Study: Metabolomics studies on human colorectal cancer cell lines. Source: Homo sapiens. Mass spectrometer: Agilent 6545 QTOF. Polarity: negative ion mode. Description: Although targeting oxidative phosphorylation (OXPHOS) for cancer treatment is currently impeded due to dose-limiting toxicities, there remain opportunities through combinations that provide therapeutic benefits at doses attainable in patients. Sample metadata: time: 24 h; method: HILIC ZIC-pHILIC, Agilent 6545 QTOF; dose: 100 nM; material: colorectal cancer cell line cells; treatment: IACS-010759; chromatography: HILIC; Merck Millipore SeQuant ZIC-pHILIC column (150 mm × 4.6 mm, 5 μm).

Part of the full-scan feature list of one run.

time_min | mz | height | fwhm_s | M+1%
4.17 | 191.017 | 2.6e3 | 74 | -
4.18 | 842.550 | 2.8e3 | 14 | -
4.18 | 321.208 | 2.6e3 | 7 | -
4.18 | 359.204 | 2.4e3 | 3 | -
4.18 | 842.586 | 2.1e3 | 13 | -
4.19 | 478.318 | 7.7e3 | 40 | -
4.19 | 480.309 | 6.8e3 | 44 | 29
4.19 | 452.278 | 6.1e3 | 37 | -
4.19 | 556.352 | 3.5e3 | 16 | -
4.19 | 250.976 | 2.8e3 | 25 | -
4.19 | 554.335 | 2.2e3 | 6 | -
4.19 | 307.167 | 2.2e3 | 3 | -
4.19 | 262.989 | 2.1e3 | 15 | -
4.20 | 556.325 | 7.6e3 | 37 | -
4.20 | 311.188 | 5.4e3 | 3 | -
4.20 | 339.224 | 3.2e3 | 3 | -
4.21 | 560.899 | 4.9e3 | 5 | -
4.21 | 331.195 | 2.4e3 | 6 | -
4.21 | 435.250 | 2.3e3 | 37 | -
4.22 | 450.262 | 3.7e3 | 30 | -
4.22 | 240.142 | 2.8e3 | 14 | -
4.22 | 271.141 | 2.2e3 | 5 | -
4.22 | 143.107 | 2.1e3 | 15 | -
4.23 | 347.175 | 2.3e3 | 7 | -
4.24 | 444.997 | 4.9e3 | 5 | -
4.24 | 197.082 | 4.0e3 | 24 | -
4.24 | 436.307 | 3.7e3 | 23 | -
4.24 | 462.323 | 2.6e3 | 5 | -
4.24 | 557.328 | 2.5e3 | 40 | -
4.26 | 436.283 | 6.2e3 | 41 | -
4.26 | 765.516 | 4.9e3 | 6 | -
4.26 | 418.099 | 4.8e3 | 10 | -
4.26 | 257.159 | 2.7e3 | 17 | -
4.26 | 113.060 | 2.3e3 | 46 | -
4.26 | 268.164 | 2.2e3 | 11 | -
4.27 | 331.001 | 3.5e3 | 24 | -
4.27 | 594.989 | 3.4e3 | 11 | -
4.27 | 138.020 | 3.3e3 | 53 | -
4.27 | 450.288 | 2.1e3 | 22 | -
4.27 | 234.988 | 2.1e3 | 16 | -
